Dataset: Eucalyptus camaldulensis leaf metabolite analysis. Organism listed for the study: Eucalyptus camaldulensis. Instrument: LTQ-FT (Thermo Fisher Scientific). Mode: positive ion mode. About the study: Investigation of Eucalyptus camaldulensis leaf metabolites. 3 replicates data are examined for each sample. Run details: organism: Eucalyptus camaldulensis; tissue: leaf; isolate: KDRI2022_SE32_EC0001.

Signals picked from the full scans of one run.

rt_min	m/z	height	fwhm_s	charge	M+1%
9.85	261.095	3.5e4	7	1	15
9.88	379.039	1.3e4	24	-	-
9.88	323.065	1.1e4	5	-	-
9.91	261.095	4.9e4	6	1	10
9.91	256.139	2.8e4	7	1	12
9.91	261.090	1.4e4	15	-	-
9.93	499.200	2.7e4	10	1	19
9.96	332.134	3.2e4	10	1	9
9.96	256.139	2.5e4	15	1	13
9.96	323.065	1.4e4	10	-	-
9.99	261.095	5.0e4	8	-	-
9.99	380.032	2.8e4	17	-	-
10.15	235.181	3.8e4	7	1	23
10.15	379.039	1.3e4	15	-	-
10.18	377.042	2.1e4	15	-	-
10.18	271.188	1.4e4	33	-	-
10.27	380.032	2.9e4	10	-	-
10.38	271.188	1.3e4	12	-	-
10.41	309.999	2.1e4	8	-	-
10.49	291.105	3.1e4	5	1	8
10.58	291.105	4.1e4	17	1	11
10.58	286.150	1.3e4	11	-	-
10.58	291.099	1.1e4	15	1	18
10.69	235.181	5.9e4	72	-	-
10.69	291.106	2.4e4	7	-	-
10.69	379.039	1.6e4	12	1	10
10.69	469.354	1.2e4	37	-	-
10.81	377.042	1.8e4	29	-	-
10.81	271.188	1.4e4	37	-	-
11.12	380.032	2.7e4	7	-	-
11.14	546.086	1.6e4	21	1	31
11.17	500.104	6.5e4	19	1	23
11.17	235.181	4.4e4	12	-	-
11.17	505.059	3.6e4	19	1	21
11.17	500.087	1.2e4	19	1	37
11.32	309.999	2.5e4	10	-	-
11.43	380.032	2.7e4	29	-	-
11.43	553.262	1.0e4	78	-	-
11.55	311.995	1.1e4	78	-	-
11.63	235.181	4.2e4	7	-	-
11.66	308.001	3.5e4	7	1	14
11.66	379.039	1.3e4	15	-	-
11.76	308.001	3.2e4	10	-	-
11.76	610.275	1.1e4	116	-	-
11.79	235.181	5.3e4	75	-	-
11.82	275.111	2.4e4	11	1	12
11.82	270.155	1.2e4	10	-	-
11.87	275.110	2.5e4	11	1	11
11.98	546.086	2.2e4	13	1	22
11.98	664.151	1.3e4	13	1	23
12.03	539.159	3.3e4	45	1	25
12.03	380.032	3.0e4	23	-	-
12.03	761.233	1.3e4	8	-	-
12.03	517.177	1.2e4	44	1	28
12.06	534.203	2.4e4	47	1	31
12.22	235.181	4.6e4	18	-	-
12.22	379.039	1.4e4	36	-	-
12.33	420.187	3.3e4	6	-	-
12.33	380.032	2.9e4	13	-	-
12.33	261.095	2.4e4	11	-	-
12.35	868.274	1.6e4	13	1	45
12.38	698.251	1.2e4	11	-	-
12.46	532.187	1.4e4	18	-	-
12.46	537.143	1.2e4	20	1	27
12.57	379.039	1.1e4	11	-	-
12.60	235.181	3.8e4	7	-	-
12.63	380.032	2.8e4	13	-	-
12.71	308.002	3.1e4	8	1	15
12.74	517.177	4.0e4	10	1	25
12.74	561.141	2.3e4	10	-	-
12.74	539.139	2.0e4	10	1	21
12.74	534.184	1.3e4	8	1	22
12.74	709.168	1.2e4	27	1	37
12.77	709.147	1.4e4	27	1	31
12.79	376.029	2.4e4	77	-	-
12.79	704.192	1.2e4	22	1	33
12.82	311.995	1.2e4	9	-	-
12.91	836.117	1.2e4	12	1	31
12.96	271.188	1.4e4	13	-	-
13.05	275.110	2.7e4	11	-	-
13.16	668.110	5.1e4	35	1	22
13.16	308.001	3.9e4	18	1	11
13.16	673.066	2.3e4	33	-	-
13.16	810.400	2.1e4	376	-	-
13.16	383.145	1.5e4	5	-	-
13.16	311.995	1.1e4	47	-	-
13.18	380.032	3.3e4	38	1	20
13.18	469.354	1.1e4	16	-	-
13.24	671.201	1.4e4	10	-	-
13.35	235.181	4.1e4	7	-	-
13.38	308.001	3.2e4	5	-	-
13.40	380.032	3.0e4	14	1	20
13.43	377.042	2.1e4	79	-	-
13.43	383.145	1.6e4	8	-	-
13.46	235.181	5.8e4	74	1	17
13.46	810.901	2.0e4	527	-	-
13.54	355.064	1.3e4	13	-	-
13.59	335.131	4.8e4	5	1	20
13.59	271.188	1.0e4	11	-	-
13.62	235.181	5.6e4	43	1	18
13.62	377.042	2.2e4	8	-	-
13.78	383.145	4.0e4	10	1	16
13.78	673.066	3.8e4	13	1	35
13.78	668.099	1.2e4	13	-	-
13.81	380.032	3.4e4	16	1	22
13.84	275.110	2.4e4	11	-	-
13.89	671.201	1.9e4	11	1	16
13.89	270.155	1.2e4	10	-	-
13.92	666.245	1.4e4	8	1	23
13.95	807.067	1.2e4	14	1	30
13.97	380.032	3.0e4	8	-	-
13.97	802.111	1.8e4	14	1	38
14.00	235.181	4.9e4	6	-	-
14.00	335.124	1.8e4	12	1	25
14.00	336.135	1.8e4	12	-	-
14.02	379.039	1.5e4	14	-	-
14.14	380.032	3.2e4	12	-	-
14.14	235.177	2.9e4	53	-	-
14.17	308.001	3.7e4	19	-	-
14.20	399.126	1.5e4	10	-	-
14.22	235.181	6.4e4	41	1	14
14.22	309.999	2.6e4	10	1	14
14.31	469.354	1.3e4	64	1	31
14.33	380.032	3.4e4	24	1	19
14.33	309.998	3.3e4	26	-	-
14.33	379.039	1.8e4	19	1	17
14.33	1118.724	1.8e4	86	-	-
14.33	843.456	1.1e4	13	1	42
14.36	402.197	3.5e4	11	1	15
14.36	407.153	3.4e4	10	1	13
14.39	307.994	1.1e4	494	-	-
14.39	811.403	1.1e4	46	-	-
14.41	308.001	4.3e4	22	1	15
14.41	609.256	4.1e4	563	1	44
14.41	353.146	3.3e4	6	-	-
14.41	609.272	2.7e4	377	1	47
14.41	611.288	1.8e4	274	1	16
14.41	1125.686	1.7e4	96	-	-
14.44	811.921	1.3e4	92	-	-
14.44	1119.727	1.1e4	179	-	-
14.50	575.248	1.4e4	9	2	50
14.50	538.128	1.1e4	11	-	-
14.54	529.181	6.7e4	17	1	23
14.54	286.126	6.2e4	14	-	-
14.54	686.313	3.6e4	11	2	45
14.54	245.100	2.9e4	12	-	-
14.54	575.235	2.5e4	11	2	37
14.54	464.187	2.3e4	11	2	54
14.54	262.605	2.3e4	15	-	-
14.54	353.138	2.3e4	12	2	32
14.54	464.196	1.7e4	11	2	76
14.54	353.143	1.7e4	12	-	-
14.54	286.120	1.6e4	14	-	-
14.54	313.087	1.6e4	19	-	-
14.54	445.228	1.5e4	11	-	-
14.54	245.095	1.5e4	11	-	-
14.54	567.268	1.4e4	9	-	-
14.54	583.243	1.3e4	11	2	50
14.54	489.193	1.3e4	14	-	-
14.54	513.203	1.2e4	11	-	-
14.54	467.195	1.2e4	14	-	-
14.54	289.126	1.2e4	11	-	-
14.54	501.202	1.1e4	11	-	-
14.58	240.144	2.3e4	12	-	-
14.58	319.100	1.3e4	22	-	-
14.58	314.145	1.3e4	12	-	-
14.70	289.126	1.8e4	9	-	-
14.72	308.001	3.4e4	13	-	-
14.72	820.122	2.8e4	13	1	41
14.72	825.077	2.2e4	9	1	29
14.80	379.039	1.5e4	16	-	-
14.83	306.124	3.4e4	6	-	-
14.88	235.181	4.1e4	4	-	-
14.92	302.112	4.6e4	11	2	20
14.95	328.197	1.2e4	13	-	-
15.01	309.998	3.2e4	48	1	18
15.01	302.109	1.2e4	11	-	-
15.04	717.211	2.2e4	16	-	-
15.04	373.108	2.0e4	26	-	-
15.04	939.203	1.2e4	12	-	-
15.04	588.267	1.2e4	8	-	-
15.06	306.118	2.3e4	23	-	-
15.08	367.091	3.3e4	22	1	16
15.08	443.165	2.2e4	11	2	35
15.08	565.249	1.3e4	8	1	45
15.08	283.137	1.3e4	11	-	-
15.10	305.124	6.3e4	22	1	13
15.10	725.311	3.2e4	8	2	54
15.10	293.620	2.2e4	11	-	-
15.10	866.377	1.1e4	7	-	-
15.12	723.228	1.6e4	16	-	-
15.12	649.195	1.6e4	12	1	30
15.12	584.236	1.5e4	9	2	66
15.12	443.173	1.4e4	12	-	-
15.12	649.213	1.4e4	9	-	-
15.15	283.139	5.6e4	12	1	13
15.15	582.274	5.3e4	11	1	25
15.15	645.211	3.1e4	16	1	28
15.15	1005.360	2.3e4	13	-	-
15.15	891.414	2.2e4	12	-	-
